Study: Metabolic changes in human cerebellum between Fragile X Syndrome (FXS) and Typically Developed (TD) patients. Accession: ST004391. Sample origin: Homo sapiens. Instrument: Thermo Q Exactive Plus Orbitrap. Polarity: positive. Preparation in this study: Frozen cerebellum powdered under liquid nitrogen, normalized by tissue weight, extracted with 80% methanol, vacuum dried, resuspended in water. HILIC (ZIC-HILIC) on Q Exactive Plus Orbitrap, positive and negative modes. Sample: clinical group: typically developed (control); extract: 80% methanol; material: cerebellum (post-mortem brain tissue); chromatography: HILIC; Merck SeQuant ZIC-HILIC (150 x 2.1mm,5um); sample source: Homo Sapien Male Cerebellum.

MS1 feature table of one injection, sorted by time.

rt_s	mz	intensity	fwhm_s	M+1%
776	175.111	2.3e5	14	-
776	779.791	1.6e5	28	-
776	175.125	1.2e5	20	-
776	175.096	6.2e4	15	-
776	660.056	5.4e4	15	-
776	489.361	4.4e4	218	-
776	150.091	3.6e4	15	-
777	659.979	1.6e5	12	-
777	779.883	1.4e5	20	-
777	659.901	1.2e5	19	-
777	779.243	1.0e5	29	-
777	769.514	8.3e4	25	-
777	134.081	8.1e4	83	-
777	405.150	5.0e4	12	-
777	214.180	4.2e4	16	-
777	140.107	3.6e4	16	-
777	186.185	3.4e4	25	-
777	274.060	3.1e4	7	-
779	705.139	1.9e5	19	-
779	659.670	1.6e5	9	-
779	219.083	1.5e5	19	-
779	846.165	1.2e5	7	-
779	769.424	1.1e5	9	-
779	857.569	7.0e4	32	-
779	212.105	5.7e4	20	-
779	129.114	5.5e4	22	-
779	715.225	5.1e4	13	-
779	371.212	4.2e4	10	-
779	244.191	3.6e4	103	-
779	150.027	3.5e4	12	-
780	705.222	2.0e5	22	-
780	213.075	1.8e5	17	-
780	130.098	1.6e5	19	-
780	253.020	8.1e4	19	-
780	650.975	5.9e4	23	-
780	349.230	5.8e4	10	-
780	705.555	5.2e4	30	-
780	231.039	5.1e4	22	-
780	97.040	2.8e4	38	-
782	714.976	2.1e5	26	-
782	659.825	1.4e5	9	-
782	845.865	1.1e5	14	-
782	715.142	1.1e5	19	-
782	272.065	9.4e4	17	-
782	175.144	5.4e4	9	-
782	769.604	4.2e4	25	-
782	157.108	3.9e4	9	-
782	181.014	3.7e4	224	-
782	685.203	3.5e4	9	-
782	103.087	3.2e4	28	-
782	120.066	2.8e4	17	-
783	769.150	1.7e5	17	-
783	769.241	1.5e5	22	-
783	705.473	1.1e5	20	-
783	235.057	7.7e4	17	-
783	188.092	3.3e4	71	-
784	704.971	1.1e5	22	188
784	651.207	5.3e4	19	-
784	846.263	3.9e4	15	-
784	180.067	3.6e4	76	-
784	139.050	3.6e4	19	-
786	80.050	3.2e4	115	-
786	130.590	3.1e4	12	-
787	769.059	9.9e4	36	-
789	769.332	1.6e5	13	-
789	122.077	1.1e5	23	-
789	127.098	4.8e4	39	-
789	174.112	3.7e4	49	-
790	705.390	1.4e5	17	-
790	260.172	1.3e5	22	-
790	212.106	6.2e4	44	-
790	133.101	3.0e4	20	-
792	162.983	3.9e4	112	-
792	172.146	3.2e4	22	-
793	224.958	3.0e4	9	-
793	132.981	2.7e4	29	-
795	238.952	3.6e4	80	-
795	228.123	2.6e4	16	-
795	144.065	2.1e4	12	-
797	155.107	4.1e4	10	-
797	225.196	4.0e4	29	-
797	117.066	2.8e4	33	-
799	138.091	3.0e4	28	-
799	152.107	2.8e4	10	-
799	136.112	2.4e4	10	-
800	150.027	3.1e4	13	-
800	149.096	2.1e4	13	-
802	124.087	5.8e4	22	-
802	211.169	3.0e4	32	-
803	136.087	2.4e4	41	-
805	248.931	5.3e4	166	-
805	214.971	4.5e4	103	-
805	237.955	2.5e4	10	-
806	760.218	5.7e4	36	-
806	87.056	3.5e4	25	-
806	168.102	3.0e4	9	-
806	216.159	3.0e4	10	-
806	180.904	2.8e4	10	-
808	129.066	3.1e4	22	-
809	285.200	2.9e4	16	-
811	180.102	3.8e4	179	-
811	195.138	3.3e4	20	-
811	300.906	2.2e4	15	-
812	238.936	2.4e4	12	-
813	124.076	3.7e4	49	-
813	258.939	3.4e4	44	-
813	215.094	3.2e4	32	-
813	244.227	2.7e4	16	-
815	134.081	8.2e4	31	-
815	120.102	3.3e4	139	-
815	73.077	2.8e4	10	-
815	136.112	2.7e4	23	-
815	258.206	2.6e4	7	-
815	325.220	2.3e4	13	-
816	206.139	4.1e4	57	-
816	199.169	3.2e4	28	-
818	212.085	7.0e4	65	-
818	124.059	2.9e4	49	-
818	147.055	2.5e4	26	-
819	398.265	3.8e4	110	-
819	111.044	3.0e4	46	-
819	278.898	2.8e4	26	-
819	271.226	2.4e4	13	-
819	200.201	2.4e4	12	-
821	180.904	3.6e4	9	-
821	206.067	3.1e4	76	-
821	74.090	2.9e4	25	-
821	365.207	2.8e4	39	-
822	991.125	4.7e4	23	-
822	685.203	4.0e4	94	-
824	129.055	3.5e4	84	-
824	123.080	3.1e4	23	-
824	173.165	2.7e4	19	-
825	201.976	3.6e4	39	-
825	172.112	3.1e4	16	-
825	224.958	3.0e4	23	-
825	112.018	2.8e4	31	-
825	124.112	2.6e4	39	-
825	96.064	2.2e4	15	-
827	172.146	2.9e4	32	-
827	169.122	2.4e4	7	-
828	209.154	3.1e4	20	-
828	216.878	2.3e4	10	-
829	256.916	4.4e4	174	-
829	159.986	4.1e4	198	-
829	200.863	3.5e4	76	-
829	183.149	3.1e4	13	-
829	166.123	3.0e4	41	-
829	184.133	2.6e4	9	-
831	155.118	3.7e4	70	-
831	219.174	3.6e4	15	-
831	313.176	3.2e4	48	-
831	143.082	3.0e4	54	-
831	112.095	3.0e4	57	-
831	156.158	2.7e4	13	-
831	97.065	2.4e4	12	-
832	87.056	3.7e4	6	-
834	212.164	3.2e4	7	-
834	235.080	2.3e4	9	-
837	74.100	4.0e4	12	-
837	122.077	3.3e4	80	-
837	136.912	3.1e4	12	-
837	196.876	3.0e4	10	-
838	115.954	3.1e4	81	-
838	139.087	2.7e4	13	-
838	880.995	2.5e4	13	-
840	145.097	3.4e4	48	-
840	97.040	3.3e4	36	-
840	236.868	3.1e4	29	-
840	239.128	3.1e4	17	-
840	164.107	2.9e4	17	-
840	258.939	2.7e4	35	-
840	153.102	2.6e4	15	-
841	140.972	2.6e4	9	-
844	134.081	9.2e4	22	-
844	87.056	3.4e4	22	-
844	258.206	2.9e4	17	-
845	766.702	4.7e4	12	-
845	215.094	3.4e4	23	-
845	180.904	3.2e4	22	-
847	250.927	5.1e4	186	-
848	88.079	3.9e4	22	-
848	224.958	3.3e4	19	-
848	202.144	3.3e4	42	-
848	760.220	3.0e4	38	-
850	212.105	5.2e4	10	-
850	180.138	2.8e4	36	-
850	73.077	2.3e4	17	-
851	132.089	2.5e4	10	-
853	141.102	3.4e4	61	-
853	172.112	2.5e4	9	-
854	215.094	3.6e4	68	-
854	212.165	3.4e4	38	-
854	392.287	3.2e4	54	-
854	136.076	2.9e4	22	-
856	195.138	3.6e4	38	-
856	126.091	3.4e4	123	-
856	156.158	2.6e4	9	-
857	172.146	3.3e4	17	-
857	89.073	3.1e4	38	-
857	227.164	2.8e4	42	-
858	209.154	3.4e4	70	-
858	125.107	2.8e4	30	-
858	139.050	2.7e4	19	-
858	124.112	2.6e4	17	-
858	160.116	2.6e4	22	-
860	308.279	2.6e4	16	-
860	157.097	2.3e4	10	-
861	124.041	4.3e4	157	-
861	153.102	3.3e4	15	-
861	119.090	2.6e4	12	-
863	241.216	2.7e4	49	-
863	164.107	2.7e4	9	-
863	294.227	2.6e4	22	-
863	686.201	2.4e4	23	-
864	216.159	2.8e4	10	-
864	82.014	2.1e4	15	-
866	103.087	3.9e4	77	-
866	158.922	3.5e4	16	-
866	258.206	2.9e4	15	-
866	136.912	2.8e4	17	-
867	881.164	3.1e4	12	-
867	278.898	3.0e4	23	-
867	220.894	2.8e4	31	-
867	239.106	2.6e4	16	-
869	212.106	5.6e4	12	-
869	98.072	3.7e4	99	-
869	119.957	3.4e4	42	-
869	224.958	3.1e4	12	-
869	255.232	2.9e4	16	-
869	120.066	2.7e4	39	-
869	180.903	2.6e4	6	-
870	115.095	3.1e4	13	-
870	125.082	2.8e4	19	-
870	171.101	2.4e4	20	-
870	144.066	2.3e4	12	-
872	134.081	9.0e4	22	-
872	74.095	6.7e4	42	-
872	212.085	6.6e4	64	-
872	285.200	3.2e4	15	-
873	805.839	5.2e4	12	-
873	181.122	3.6e4	123	-
873	124.076	3.5e4	55	-
873	236.868	3.1e4	20	-
873	212.082	2.5e4	17	-
874	212.087	6.7e4	29	-
874	872.907	3.5e4	12	-
874	97.040	3.5e4	92	-
874	199.169	3.3e4	39	-
874	313.176	3.1e4	58	-
874	244.227	2.9e4	15	-
874	239.128	2.7e4	19	-
877	133.101	3.7e4	29	-
879	134.081	7.8e4	10	-
879	141.102	3.5e4	19	-
879	201.976	3.4e4	48	-
879	136.112	2.7e4	15	-
879	164.107	2.6e4	10	-
880	748.422	3.4e4	6	-
880	219.174	2.9e4	46	-
880	197.154	2.6e4	30	-
882	748.243	5.0e4	13	-
882	610.183	3.6e4	113	-
882	206.139	3.5e4	32	-
882	74.104	2.7e4	10	-
883	212.105	5.2e4	45	-
883	88.079	3.8e4	20	-
883	172.146	3.3e4	9	-
883	124.112	2.3e4	12	-
883	200.201	2.3e4	25	-
885	775.919	7.2e4	17	-
885	132.981	3.6e4	41	-
885	220.894	2.9e4	15	-
886	748.316	7.8e4	15	-
886	234.185	3.5e4	115	-
888	839.752	5.2e4	16	-
888	172.112	3.2e4	13	-
888	112.095	3.1e4	96	-
888	208.133	2.4e4	12	-
888	157.086	2.2e4	13	-
889	192.138	3.0e4	33	-
889	760.219	2.5e4	10	-
890	166.123	3.2e4	16	-
890	139.087	3.2e4	22	-
890	97.065	2.9e4	12	-
890	294.227	2.5e4	16	-
892	87.045	3.0e4	7	-
892	153.102	2.5e4	13	-
893	134.081	8.2e4	23	-
893	805.877	6.6e4	15	-
893	74.095	5.4e4	13	-
893	195.138	4.0e4	70	-
893	159.989	3.9e4	205	-
893	168.102	3.2e4	100	-
893	125.108	2.8e4	26	-
895	119.957	2.9e4	12	-
896	212.085	7.7e4	52	-
896	805.916	6.3e4	20	-
896	81.070	3.0e4	29	-
896	400.305	2.5e4	7	-
898	239.128	3.0e4	15	-
898	206.067	3.0e4	35	-
899	160.116	2.5e4	16	-
901	220.894	3.2e4	25	-
901	164.092	2.6e4	15	-
901	183.149	2.4e4	15	-
902	117.066	3.3e4	16	-
902	236.868	3.1e4	17	-
904	805.723	6.8e4	12	-
904	748.387	6.1e4	20	-
904	807.492	3.8e4	10	-
904	748.422	3.5e4	9	-
904	308.007	2.7e4	10	-
904	182.118	2.4e4	7	-
905	748.351	6.2e4	19	-
905	910.728	5.1e4	9	-
906	748.457	4.0e4	23	-
906	216.159	3.7e4	52	-
906	227.164	3.6e4	12	-
906	297.242	3.5e4	22	-
906	114.055	2.4e4	15	-
908	182.190	3.0e4	10	-
909	147.113	3.4e4	9	-
909	124.112	2.8e4	25	-
909	74.104	2.3e4	10	-
911	838.070	3.7e4	9	-
911	206.083	3.5e4	137	-
911	226.994	3.4e4	192	-
911	103.087	3.3e4	35	-
912	805.800	6.6e4	16	-
912	162.983	3.9e4	48	-
912	760.219	3.7e4	20	-
912	805.953	3.6e4	9	-
914	776.104	7.3e4	19	-
914	199.169	3.9e4	64	-
914	224.958	3.1e4	23	-
914	164.107	2.7e4	22	-
915	722.579	3.5e4	13	-
915	748.206	3.5e4	13	-
915	97.065	3.2e4	10	-
915	89.073	2.9e4	16	-
915	286.958	2.7e4	10	-
915	187.096	2.6e4	16	-
918	74.095	6.0e4	23	-
918	238.952	2.7e4	25	-
918	285.200	2.7e4	19	-
918	166.123	2.5e4	15	-
918	143.118	2.3e4	16	-
919	134.081	8.1e4	20	-
919	129.066	3.2e4	16	-
919	278.898	2.6e4	9	-
919	98.985	2.3e4	9	-
921	805.877	3.5e4	12	-
921	686.201	2.5e4	12	-
921	120.089	2.2e4	16	-
922	200.201	3.1e4	10	-
922	208.133	3.1e4	25	-
922	132.089	2.8e4	17	-
922	313.176	2.7e4	12	-
922	111.044	2.6e4	10	-
922	536.165	2.5e4	6	-
922	114.055	2.5e4	15	-
922	173.165	2.2e4	9	-
925	212.106	5.5e4	22	-
925	284.961	3.0e4	28	-
925	206.067	2.7e4	12	-
925	212.081	2.7e4	12	-
927	775.954	3.7e4	16	-
927	256.263	2.2e4	17	-
928	168.102	4.1e4	28	-
930	139.087	2.9e4	19	-
930	73.077	2.8e4	17	-
930	256.175	2.6e4	32	-
931	132.077	9.2e4	9	-
931	156.158	2.8e4	38	-
931	117.066	2.6e4	13	-
933	294.227	3.5e4	32	-
934	206.067	3.3e4	38	-
934	120.066	3.1e4	19	-
934	157.086	2.8e4	10	-
934	153.102	2.6e4	9	-
934	172.112	2.5e4	10	-
935	805.838	6.4e4	29	-
935	88.079	3.9e4	10	-
935	213.148	3.1e4	46	-
935	353.207	2.9e4	22	-
937	124.041	3.7e4	67	-
937	239.106	3.6e4	49	-
937	160.116	3.4e4	16	-
938	134.081	1.0e5	12	-
938	805.644	3.5e4	10	-
940	124.076	3.7e4	20	-
940	199.133	3.5e4	160	-
940	122.006	2.7e4	15	-
941	117.066	2.9e4	22	-
943	418.379	2.5e4	10	-
943	536.165	2.4e4	13	-
943	82.014	2.2e4	17	-
944	234.185	3.8e4	57	-
944	140.082	2.6e4	15	-
